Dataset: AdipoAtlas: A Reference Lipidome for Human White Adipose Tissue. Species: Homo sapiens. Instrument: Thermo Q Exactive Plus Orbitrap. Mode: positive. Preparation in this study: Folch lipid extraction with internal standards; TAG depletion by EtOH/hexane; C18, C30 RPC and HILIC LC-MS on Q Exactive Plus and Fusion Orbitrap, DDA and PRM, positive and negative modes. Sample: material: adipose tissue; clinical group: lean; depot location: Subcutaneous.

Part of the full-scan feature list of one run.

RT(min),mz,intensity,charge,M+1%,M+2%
7.90,176.142,3.0e5,-,-,-
7.90,1074.835,2.6e5,2,67,-
7.90,866.695,2.3e5,-,-,-
7.91,400.764,1.1e6,2,41,-
7.91,383.789,8.2e5,2,50,-
7.91,215.089,6.9e5,-,-,-
7.91,401.762,5.1e5,-,-,-
7.91,687.544,2.5e5,1,41,-
7.91,214.084,5.0e5,-,-,-
7.91,851.545,3.6e5,2,98,-
7.91,574.377,3.4e5,-,-,-
7.91,709.033,3.3e5,2,66,-
7.91,715.540,2.6e5,2,70,-
7.92,711.541,7.5e5,1,41,-
7.92,573.708,6.7e5,1,22,-
7.92,678.553,4.7e5,-,-,-
7.92,636.496,4.5e5,1,34,-
7.92,829.679,2.5e5,1,60,-
7.94,153.114,2.9e5,-,-,-
7.94,364.256,2.4e5,-,-,-
7.95,697.525,1.8e6,1,31,10
7.95,518.317,1.0e6,2,52,-
7.95,721.585,8.9e5,1,48,-
7.95,673.528,8.4e5,1,45,-
7.95,357.249,5.8e5,2,40,-
7.95,708.532,3.9e5,-,-,-
7.95,377.762,3.7e5,2,37,-
7.95,726.057,2.7e5,-,-,-
7.96,760.585,3.1e5,1,47,-
7.98,198.951,2.5e5,-,-,-
7.98,424.342,2.1e6,1,26,-
7.98,661.528,4.5e5,-,-,-
7.98,414.358,3.9e5,1,22,-
7.98,280.954,3.4e5,-,-,-
7.99,158.973,6.7e5,-,-,-
7.99,486.255,3.1e5,1,36,-
8.00,508.376,1.6e6,1,29,6
8.01,719.569,2.4e6,-,-,-
8.01,694.517,3.1e5,2,111,-
8.01,550.387,2.9e5,1,33,-
8.01,758.569,2.6e5,-,-,-
8.02,364.248,3.7e5,-,-,-
8.02,568.340,3.6e5,-,-,-
8.02,372.733,3.2e5,-,-,-
8.02,355.758,2.6e5,2,50,-
8.02,745.480,2.4e5,1,36,-
8.03,343.233,1.1e6,2,47,-
8.03,603.727,2.7e5,-,-,-
8.04,720.573,1.1e6,1,16,-
8.04,363.746,8.2e5,-,-,-
8.04,603.393,5.0e5,-,-,-
8.04,717.554,3.4e5,1,47,-
8.04,597.727,2.4e5,3,85,-
8.05,506.361,2.7e6,1,26,4
8.05,685.468,1.0e6,1,32,-
8.05,837.682,4.1e5,-,-,-
8.05,553.830,3.0e5,-,-,-
8.05,422.325,2.9e5,-,-,-
8.06,198.989,3.4e5,-,-,-
8.07,159.970,1.7e6,-,-,-
8.08,214.084,5.9e5,-,-,-
8.08,494.361,4.0e5,-,-,-
8.08,566.322,3.7e5,1,33,-
8.10,603.059,5.5e5,-,-,-
8.10,214.095,4.1e5,-,-,-
8.11,159.970,1.7e6,-,-,-
8.11,546.354,1.5e6,1,31,7
8.11,585.360,1.2e6,-,-,-
8.11,262.982,4.6e5,-,-,-
8.11,586.834,3.5e5,-,-,-
8.12,502.327,9.4e5,1,30,-
8.12,386.326,3.1e5,1,23,-
8.12,562.327,2.4e5,1,33,-
8.14,518.302,2.5e5,-,-,-
8.15,567.355,6.6e5,1,29,9
8.15,284.177,3.8e5,2,36,-
8.16,551.381,2.5e6,1,30,6
8.17,370.295,2.0e6,1,22,-
8.17,528.393,1.3e6,-,-,-
8.17,560.312,4.2e5,1,31,-
8.17,180.978,1.3e6,-,-,-
8.17,585.861,3.9e5,-,-,-
8.17,617.734,3.6e5,-,-,-
8.19,222.005,6.1e5,-,-,-
8.19,388.218,5.0e5,-,-,-
8.19,510.356,4.5e5,1,32,-
8.19,552.402,3.8e5,1,33,-
8.19,506.325,3.2e5,-,-,-
8.20,372.311,2.4e6,1,23,3
8.21,572.371,7.3e5,1,28,-
8.21,170.129,2.8e5,-,-,-
8.21,235.913,2.5e5,-,-,-
8.23,874.059,2.3e5,-,-,-
8.23,568.340,1.8e6,1,39,-
8.23,550.387,1.6e6,1,26,-
8.23,542.322,9.9e5,1,31,-
8.23,589.052,3.3e5,-,-,-
8.24,588.383,5.3e5,1,27,-
8.24,590.322,3.0e5,1,34,-
8.24,267.647,2.4e5,-,-,-
8.25,158.154,7.0e5,-,-,-
8.25,214.095,4.1e5,-,-,-
8.26,184.073,1.3e6,1,7,-
8.26,368.280,3.8e5,1,33,-
8.27,540.330,1.3e6,-,-,-
8.27,534.296,8.9e5,1,22,10
8.28,570.356,8.5e5,1,31,-
8.28,588.718,5.1e5,-,-,-
8.28,176.103,3.0e5,-,-,-
8.29,566.322,2.1e6,1,33,5
8.29,582.296,4.8e5,1,39,-
8.29,491.210,4.1e5,1,30,-
8.30,486.255,1.5e6,-,-,-
8.30,540.832,7.8e5,-,-,-
8.30,291.647,2.5e5,-,-,-
8.30,562.327,9.9e5,1,31,-
8.30,290.668,2.5e5,2,26,-
8.31,620.385,2.3e5,-,-,-
8.32,548.372,1.2e6,1,25,-
8.32,487.258,4.0e5,1,22,-
8.32,622.339,2.9e5,1,37,-
8.33,494.324,2.0e6,1,25,-
8.33,1074.744,4.9e5,1,58,27
8.33,1067.701,3.0e5,-,-,-
8.33,545.859,3.0e5,-,-,-
8.33,582.425,2.3e5,1,28,-
8.34,482.324,1.1e6,1,25,-
8.34,594.486,4.2e5,1,42,-
8.35,552.385,2.4e6,-,-,-
8.35,284.177,6.9e5,2,38,-
8.35,627.367,6.3e5,1,42,-
8.35,280.655,3.5e5,-,-,-
8.35,1050.747,2.9e5,-,-,-
8.36,1079.773,5.6e5,-,-,-
8.36,214.095,4.5e5,-,-,-
8.36,580.409,2.6e5,1,42,-
8.36,430.265,7.4e5,1,23,-
8.36,1072.729,7.0e5,1,51,-
8.36,550.375,6.6e5,-,-,-
8.36,215.089,6.4e5,-,-,-
8.36,214.084,5.3e5,-,-,-
8.36,429.171,4.8e5,1,21,-
8.36,618.068,4.2e5,-,-,-
8.36,385.207,4.0e5,1,32,-
8.36,620.323,3.9e5,1,35,-
8.36,1057.791,2.3e5,1,65,-
8.37,567.355,1.5e6,1,27,11
8.37,544.851,5.4e5,2,35,-
8.37,293.182,4.6e5,2,35,-
8.37,289.660,2.4e5,-,-,-
8.37,548.875,2.3e5,-,-,-
8.38,407.189,1.8e6,1,19,-
8.38,560.311,9.0e5,1,36,-
8.38,587.452,4.3e5,1,32,-
8.38,1080.777,3.1e5,1,34,-
8.39,592.470,5.3e5,1,29,-
8.39,553.387,3.8e5,-,-,-
8.40,510.356,2.1e6,1,25,5
8.40,423.163,4.1e5,-,-,-
8.40,608.847,3.3e5,-,-,-
8.40,511.389,2.8e5,-,-,-
8.41,344.280,1.1e6,1,21,-
8.41,342.264,5.0e5,1,30,-
8.41,1070.713,2.6e5,1,54,-
8.42,211.012,7.3e5,-,-,-
8.42,171.149,5.8e5,-,-,-
8.42,528.338,4.6e5,-,-,-
8.42,558.296,7.3e5,1,26,-
8.42,468.308,4.6e5,1,28,-
8.42,1039.669,2.6e5,1,57,-
8.44,527.314,4.2e5,2,61,-
8.44,279.647,4.1e5,2,45,-
8.44,496.356,3.5e5,-,-,-
8.44,223.097,3.2e5,-,-,-
8.44,1046.714,3.1e5,1,66,21
8.44,528.840,2.6e5,-,-,-
8.45,214.084,5.6e5,-,-,-
8.45,530.280,2.4e5,-,-,-
8.46,1037.654,6.5e5,1,78,-
8.46,508.340,4.1e5,-,-,-
8.47,1013.654,1.6e6,1,56,-
8.47,594.308,1.1e6,1,28,-
8.47,991.672,7.1e5,1,43,-
8.47,276.652,6.1e5,2,40,-
8.47,267.647,5.2e5,2,35,-
8.47,740.398,3.3e5,1,29,-
8.47,316.631,2.5e5,-,-,-
8.48,554.393,6.0e5,1,24,-
8.48,612.280,3.1e5,-,-,-
8.48,297.166,2.6e5,2,28,-
8.49,515.313,8.3e5,2,59,-
8.49,765.987,3.0e5,2,58,-
8.49,578.330,2.8e5,1,28,-
8.49,632.744,2.5e5,-,-,-
8.49,534.296,2.6e6,1,30,7
8.49,314.020,3.6e5,-,-,-
8.49,524.299,2.8e5,2,58,-
8.49,1015.661,2.8e5,-,-,-
8.49,478.329,2.4e5,-,-,-
8.51,210.058,7.8e5,-,-,-
8.52,532.280,3.4e5,1,18,-
8.52,520.329,3.3e5,-,-,-
8.54,516.306,1.2e6,1,26,-
8.54,603.299,2.4e5,-,-,-
8.55,504.306,6.7e5,1,29,-
8.57,211.012,1.0e6,-,-,-
8.58,603.059,4.8e5,3,80,-
8.58,480.345,3.4e5,1,25,-
8.62,153.114,3.9e5,-,-,-
8.62,151.098,2.6e5,-,-,-
8.63,158.013,1.6e6,-,-,-
8.63,211.013,9.2e5,-,-,-
8.64,468.309,2.1e6,1,24,4
8.65,158.973,8.7e5,-,-,-
8.66,632.409,2.5e5,-,-,-
8.67,316.248,1.2e6,1,20,-
8.67,214.085,5.4e5,-,-,-
8.68,214.086,7.5e5,-,-,-
8.69,562.845,8.5e5,2,34,-
8.69,162.969,4.8e5,-,-,-
8.69,166.086,4.1e5,-,-,-
8.69,432.244,3.4e5,1,22,-
8.70,510.392,1.2e6,1,27,-
8.74,154.059,8.7e5,-,-,-
8.74,170.033,3.0e5,-,-,-
8.74,508.377,2.5e6,1,27,4
8.74,562.344,1.6e6,-,-,-
8.76,214.096,3.2e5,-,-,-
8.76,531.285,3.2e5,-,-,-
8.80,530.281,1.4e6,-,-,-
8.81,199.189,9.8e5,-,-,-
8.81,329.316,2.9e5,1,24,-
8.82,550.853,2.9e5,-,-,-
8.82,535.236,2.5e5,1,25,-
8.83,451.215,1.1e6,1,20,-
8.83,474.291,4.9e5,1,25,-
8.83,607.874,3.7e5,-,-,-
8.87,617.734,2.9e5,3,99,-
8.87,550.351,4.7e5,-,-,-
8.92,159.970,1.7e6,-,-,-
8.93,189.073,3.0e5,-,-,-
8.94,718.549,1.3e6,1,46,11
8.94,199.039,1.0e6,-,-,-
8.96,211.013,1.0e6,-,-,-
8.98,180.978,1.1e6,-,-,-
9.00,288.217,8.5e5,1,16,-
9.06,211.013,9.9e5,-,-,-
9.11,301.285,1.1e6,1,20,-
9.12,584.357,1.8e6,2,62,-
9.12,572.364,5.0e5,2,71,-
9.12,223.097,2.9e5,-,-,-
9.12,463.768,2.8e5,-,-,-
9.13,165.051,2.0e6,-,-,-
9.13,211.013,1.1e6,-,-,-
9.13,162.969,4.7e5,-,-,-
9.13,158.154,6.5e5,-,-,-
9.15,476.270,3.0e5,1,21,-
9.20,286.201,2.8e5,1,16,-
9.21,632.410,2.3e5,1,33,-
9.22,574.307,1.1e6,1,28,7
9.24,629.887,3.6e5,-,-,-
9.25,233.915,6.1e5,-,-,-
9.29,495.241,3.7e5,1,24,-
9.29,518.317,2.3e5,1,28,-
9.31,166.052,2.9e5,-,-,-
9.35,159.970,1.7e6,-,-,-
9.39,651.900,3.6e5,-,-,-
9.40,439.608,4.5e5,-,-,-
9.43,158.012,1.6e6,-,-,-
9.43,214.085,6.3e5,-,-,-
9.44,439.943,3.1e5,3,43,-
9.45,159.970,1.7e6,-,-,-
9.46,212.074,1.5e6,-,-,-
9.46,160.023,2.6e5,-,-,-
9.47,180.978,9.2e5,-,-,-
9.48,260.186,8.0e5,1,15,-
9.49,165.051,2.0e6,-,-,-
9.49,606.369,1.9e6,2,67,-
9.50,223.096,2.9e5,-,-,-
9.51,158.154,6.0e5,-,-,-
9.52,175.985,1.2e6,-,-,-
9.52,180.978,9.2e5,-,-,-
9.54,594.377,6.5e5,2,57,-
9.56,199.189,9.4e5,-,-,-
9.57,165.051,2.0e6,-,-,-
9.59,180.978,9.4e5,-,-,-
9.59,214.085,6.4e5,-,-,-
9.60,485.781,3.2e5,-,-,-
9.60,630.406,2.5e5,-,-,-
9.64,159.970,1.7e6,-,-,-
9.65,162.969,4.7e5,-,-,-
9.68,212.074,1.4e6,-,-,-
9.69,180.978,8.3e5,-,-,-
9.71,439.943,3.1e5,-,-,-
9.72,180.978,9.1e5,-,-,-
9.73,618.333,9.0e5,1,30,7
9.73,158.154,5.7e5,-,-,-
9.76,159.970,1.5e6,-,-,-
9.76,481.400,3.5e5,-,-,-
9.77,255.226,1.7e6,1,11,-
9.79,199.189,9.1e5,1,8,-
9.79,454.284,8.0e5,3,68,-
9.79,214.084,6.5e5,-,-,-
9.79,246.170,6.2e5,1,16,-
9.79,214.096,4.5e5,-,-,-
9.80,212.074,1.5e6,-,-,-
9.80,180.978,8.5e5,-,-,-
9.81,158.154,5.5e5,-,-,-
9.81,177.055,4.9e5,-,-,-
9.83,175.985,1.2e6,-,-,-
9.87,214.085,7.1e5,-,-,-
9.89,616.892,3.5e5,2,42,-
9.89,159.030,3.3e5,-,-,-
9.91,165.051,2.1e6,-,-,-
9.91,628.382,2.0e6,1,25,3
9.91,199.039,9.3e5,-,-,-
9.91,616.390,5.8e5,1,26,-
9.92,199.189,9.4e5,1,7,-
9.95,628.884,1.2e6,-,-,-
9.95,177.055,4.6e5,-,-,-
9.96,212.074,1.5e6,-,-,-
9.97,211.012,1.2e6,-,-,-
9.99,199.039,9.1e5,-,-,-
10.00,199.189,9.0e5,-,-,-
10.00,673.913,3.2e5,-,-,-
10.01,673.412,9.2e5,-,-,-
10.02,175.985,1.1e6,-,-,-
10.03,672.910,2.4e6,-,-,-
10.04,212.074,1.5e6,-,-,-
10.08,214.084,6.4e5,-,-,-
10.09,159.970,1.6e6,-,-,-
10.11,238.943,3.5e5,-,-,-
10.14,171.149,5.2e5,-,-,-
10.14,177.055,4.7e5,-,-,-
10.15,578.338,2.0e6,1,30,6
10.15,199.189,9.8e5,-,-,-
10.15,694.923,1.6e6,-,-,-
10.15,199.039,9.0e5,-,-,-
10.16,165.051,2.1e6,-,-,-
10.16,235.173,8.9e5,1,13,-
10.16,469.294,8.3e5,-,-,-
10.16,662.359,5.5e5,-,-,-
10.16,507.794,3.4e5,-,-,-
10.17,340.196,4.2e5,-,-,-
10.18,232.154,4.0e5,-,-,-
10.19,175.985,1.2e6,-,-,-
10.19,214.085,8.0e5,-,-,-
10.21,468.959,1.1e6,-,-,-
10.21,638.403,5.8e5,2,66,-
10.25,165.051,2.2e6,-,-,-
10.26,175.985,1.2e6,-,-,-
10.27,158.012,1.5e6,-,-,-
10.28,159.970,1.7e6,-,-,-
10.28,162.969,4.5e5,-,-,-
10.28,158.154,5.5e5,-,-,-
10.29,199.189,9.5e5,-,-,-
10.31,650.395,1.8e6,-,-,-
10.34,214.085,5.8e5,-,-,-
10.35,695.926,2.4e5,-,-,-
10.36,650.897,1.2e6,2,43,-
10.36,680.369,2.3e5,1,34,-
10.39,694.421,2.2e6,1,31,-
10.40,159.970,1.6e6,-,-,-
10.40,158.012,1.4e6,-,-,-
10.42,469.628,3.8e5,-,-,-
10.42,529.807,3.5e5,-,-,-
10.44,199.039,9.1e5,-,-,-
10.45,158.154,5.8e5,-,-,-
10.46,211.012,1.4e6,-,-,-
10.46,180.978,8.4e5,-,-,-
10.46,214.085,7.6e5,-,-,-
10.46,333.940,2.9e5,-,-,-
10.49,159.970,1.6e6,-,-,-
10.49,175.985,1.2e6,-,-,-
10.49,199.189,9.5e5,-,-,-
10.49,660.416,4.5e5,2,71,-
10.50,214.085,6.7e5,-,-,-
10.53,622.364,1.1e6,1,28,10
10.55,158.012,1.6e6,-,-,-
10.56,199.189,9.2e5,-,-,-
10.56,199.039,8.0e5,-,-,-
10.59,171.149,4.9e5,-,-,-
10.59,212.074,1.5e6,-,-,-
10.59,353.696,2.8e5,2,37,-
10.60,362.711,3.8e5,2,25,-
10.60,706.385,2.7e5,1,36,-
10.61,159.970,1.6e6,-,-,-
10.62,212.074,1.4e6,-,-,-
10.63,362.209,1.0e6,1,9,-
10.64,218.139,9.6e5,1,13,-
10.64,221.157,3.6e5,1,13,-
10.65,672.408,1.5e6,2,71,-
10.65,194.118,4.8e5,-,-,-
10.66,454.618,2.6e5,-,-,-
10.66,211.012,1.5e6,-,-,-
10.66,199.039,9.2e5,-,-,-
10.68,153.113,2.4e5,-,-,-
10.70,175.985,1.3e6,-,-,-
10.71,214.085,7.3e5,-,-,-
10.71,158.154,5.4e5,-,-,-
